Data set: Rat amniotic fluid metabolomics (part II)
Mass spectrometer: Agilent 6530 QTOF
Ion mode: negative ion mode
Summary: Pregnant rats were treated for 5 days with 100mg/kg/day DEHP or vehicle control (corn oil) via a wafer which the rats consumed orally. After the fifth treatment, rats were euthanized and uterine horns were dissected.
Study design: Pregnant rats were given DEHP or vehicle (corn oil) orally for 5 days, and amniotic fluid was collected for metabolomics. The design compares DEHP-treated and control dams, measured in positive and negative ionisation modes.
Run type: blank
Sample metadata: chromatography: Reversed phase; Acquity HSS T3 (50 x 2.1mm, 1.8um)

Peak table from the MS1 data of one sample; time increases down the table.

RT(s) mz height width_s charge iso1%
1435 164.926 3.2e3 17 - -
1435 138.895 2.4e3 7 - -
1435 182.899 1.9e3 14 - -
1435 207.925 1.8e3 11 - -
1435 205.840 1.5e3 6 - -
1435 759.566 7.9e3 4 1 49
1435 227.201 2.3e3 15 1 20
1435 362.943 2.2e3 11 - -
1435 207.923 1.8e3 4 - -
1435 160.842 1.7e3 10 - -
1435 693.486 1.5e3 9 - -
1435 201.890 1.4e3 7 - -
1435 207.837 1.4e3 8 - -
1436 325.184 9.3e3 16 - -
1436 115.956 1.8e3 44 - -
1436 489.214 1.8e3 17 - -
1436 201.888 1.7e3 9 - -
1436 419.354 1.7e3 4 - -
1436 255.233 9.1e3 16 - -
1436 827.556 2.4e3 5 - -
1436 117.930 1.9e3 5 - -
1436 130.878 1.5e3 9 - -
1437 136.894 4.5e3 15 - -
1437 892.531 4.9e3 4 1 52
1437 814.518 3.6e3 4 - -
1437 203.972 2.0e3 16 - -
1437 533.456 1.7e3 12 - -
1437 170.870 1.7e3 9 - -
1437 960.520 1.7e3 4 - -
1437 171.138 1.6e3 9 - -
1438 231.932 2.2e3 29 - -
1438 391.354 2.2e3 2 - -
1438 686.421 2.0e3 7 1 60
1438 954.504 1.8e3 5 1 65
1438 762.533 1.5e3 4 - -
1438 559.472 1.0e4 6 1 41
1438 129.936 4.8e3 18 - -
1438 790.516 4.2e3 3 1 48
1438 930.504 2.1e3 3 - -
1438 936.515 1.5e3 2 1 67
1438 998.488 1.5e3 3 1 64
1439 868.530 5.7e3 3 1 51
1439 173.926 5.2e3 40 - -
1439 173.958 3.9e3 36 - -
1439 159.948 2.3e3 32 - -
1439 620.294 1.7e3 42 - -
1439 666.441 1.7e3 2 1 62
1439 877.525 7.1e3 8 1 51
1439 883.537 3.7e3 5 1 48
1439 703.513 3.4e3 5 1 46
1439 945.511 2.9e3 4 1 59
1439 805.531 2.7e3 4 1 50
1439 729.532 1.5e3 3 1 45
1440 833.513 5.2e3 7 1 70
1440 770.577 4.1e3 4 1 61
1440 834.513 2.6e3 4 1 38
1440 687.543 2.3e3 6 1 56
1440 820.562 1.7e3 6 1 60
1442 736.494 3.7e3 4 - -
1442 786.510 2.6e3 4 1 42
1443 661.397 2.8e3 12 1 46
1443 874.559 2.8e3 5 - -
1443 746.576 2.1e3 4 - -
1444 892.533 4.7e3 4 1 52
1444 814.522 4.6e3 4 - -
1444 600.521 2.8e3 4 1 39
1444 703.517 2.7e3 4 - -
1444 712.494 2.5e3 4 1 48
1444 954.503 1.9e3 4 1 54
1444 827.553 1.9e3 4 - -
1444 501.273 1.5e3 3 - -
1444 353.343 7.8e3 3 1 28
1444 611.525 1.9e3 13 1 53
1445 762.509 8.0e3 7 1 51
1445 812.544 7.8e3 3 1 46
1445 802.550 5.3e3 5 1 24
1445 868.532 5.2e3 5 1 43
1445 880.522 1.4e3 3 1 60
1445 598.505 2.8e3 4 1 37
1445 218.955 2.3e3 7 - -
1445 791.527 2.0e3 3 1 81
1445 936.509 1.7e3 5 1 65
1445 930.502 1.5e3 5 1 49
1445 886.502 1.4e3 7 1 45
1446 918.546 6.0e3 4 1 56
1446 840.532 4.6e3 4 1 54
1446 986.529 1.8e3 3 - -
1446 686.424 1.5e3 5 1 58
1446 981.519 1.5e3 4 1 34
1446 148.930 1.4e3 8 - -
1446 559.473 8.1e3 11 1 50
1446 558.463 5.4e3 4 - -
1446 512.283 2.8e3 3 1 47
1446 407.314 2.7e3 3 - -
1446 132.868 2.4e3 17 - -
1446 758.575 2.0e3 4 1 47
1446 487.258 1.9e3 4 - -
1446 468.254 1.4e3 4 - -
1447 391.353 2.6e3 8 - -
1447 856.534 2.4e3 3 1 46
1447 778.517 1.8e3 3 1 48
1448 685.526 2.8e3 4 1 38
1448 311.169 2.0e3 17 1 21
1448 816.533 9.9e3 5 1 50
1448 956.518 4.5e3 6 1 54
1449 884.520 1.6e3 6 1 58
1449 148.929 1.6e3 6 - -
1449 606.507 1.6e3 4 1 56
1450 763.548 8.3e3 4 1 53
1450 903.538 3.2e3 5 1 60
1450 962.533 2.0e3 7 - -
1450 362.945 1.6e3 14 - -
1450 841.567 8.5e3 4 1 52
1450 595.289 2.6e3 14 1 45
1450 831.540 2.0e3 4 - -
1450 859.528 2.0e3 5 1 55
1451 538.298 2.7e3 4 1 55
1451 433.331 2.3e3 4 1 34
1451 909.554 1.8e3 5 1 65
1451 513.274 1.6e3 4 - -
1451 619.289 5.3e3 41 - -
1451 218.954 2.4e3 17 - -
1451 494.271 1.8e3 4 1 39
1451 971.522 1.6e3 5 1 62
1452 912.510 2.7e3 9 1 58
1452 163.898 2.7e3 5 - -
1452 134.892 2.3e3 11 - -
1452 203.973 2.0e3 13 - -
1452 119.908 2.0e3 11 - -
1452 101.024 1.5e3 18 - -
1452 557.458 7.1e3 7 - -
1452 766.518 6.6e3 3 1 52
1452 845.532 4.9e3 5 - -
1452 255.233 4.8e3 15 1 21
1452 283.264 3.7e3 16 - -
1452 838.560 2.5e3 5 1 58
1452 115.957 2.2e3 16 - -
1452 428.186 2.2e3 5 1 41
1452 974.493 2.0e3 4 1 52
1452 688.488 1.7e3 5 1 51
1452 684.408 1.5e3 4 1 56
1453 844.533 1.0e4 3 1 49
1453 766.525 7.9e3 5 1 43
1453 173.957 5.2e3 15 - -
1453 906.508 3.8e3 3 1 49
1453 159.948 3.0e3 15 - -
1453 136.894 1.9e3 10 - -
1453 834.514 1.8e3 3 1 75
1453 326.189 1.6e3 4 - -
1453 681.528 1.6e3 7 1 51
1453 817.562 3.8e3 2 - -
1453 814.560 3.1e3 7 - -
1453 391.288 2.6e3 17 1 32
1453 231.931 2.5e3 16 - -
1453 379.357 2.5e3 5 1 32
1453 171.945 1.6e3 11 - -
1454 739.543 3.4e3 3 - -
1454 134.866 2.7e3 11 - -
1454 581.447 2.8e3 4 - -
1454 986.536 1.8e3 5 1 66
1454 732.501 1.7e3 5 - -
1454 908.519 1.6e3 7 - -
1455 830.500 4.2e3 4 1 50
1455 118.926 1.6e3 17 - -
1455 936.507 3.0e3 4 1 77
1455 134.869 2.2e3 4 - -
1455 910.461 1.6e3 4 - -
1456 770.513 4.5e3 6 1 60
1456 980.518 4.3e3 5 1 57
1456 808.548 1.6e3 6 1 54
1457 761.582 9.8e3 3 - -
1457 799.594 1.7e3 4 - -
1458 894.548 9.3e3 3 1 51
1458 956.518 2.8e3 3 1 52
1459 912.505 3.1e3 4 1 62
1459 696.499 2.9e3 4 1 43
1459 708.499 2.7e3 4 1 40
1460 561.485 2.4e3 9 - -
1463 772.588 2.1e3 3 1 55
1464 572.481 2.7e3 6 1 53
1465 876.576 4.9e3 6 1 65
1465 888.506 3.4e3 7 1 59
1465 870.548 1.0e4 5 1 49
1465 932.518 3.2e3 5 - -
1465 148.930 1.6e3 19 - -
1466 788.975 5.2e3 11 - -
1466 353.342 1.5e3 4 - -
1466 776.532 2.1e3 3 - -
1467 734.513 3.1e3 6 1 46
1467 938.525 2.7e3 5 1 57
1467 933.523 1.6e3 5 1 31
1467 164.926 1.5e3 8 - -
1467 842.547 8.4e3 4 1 49
1467 920.562 7.2e3 4 1 62
1467 982.530 2.8e3 4 1 49
1467 832.513 2.4e3 4 1 56
1468 173.928 1.0e4 11 - -
1468 159.947 2.9e3 9 - -
1468 864.573 1.7e3 5 1 59
1468 203.972 1.7e3 7 - -
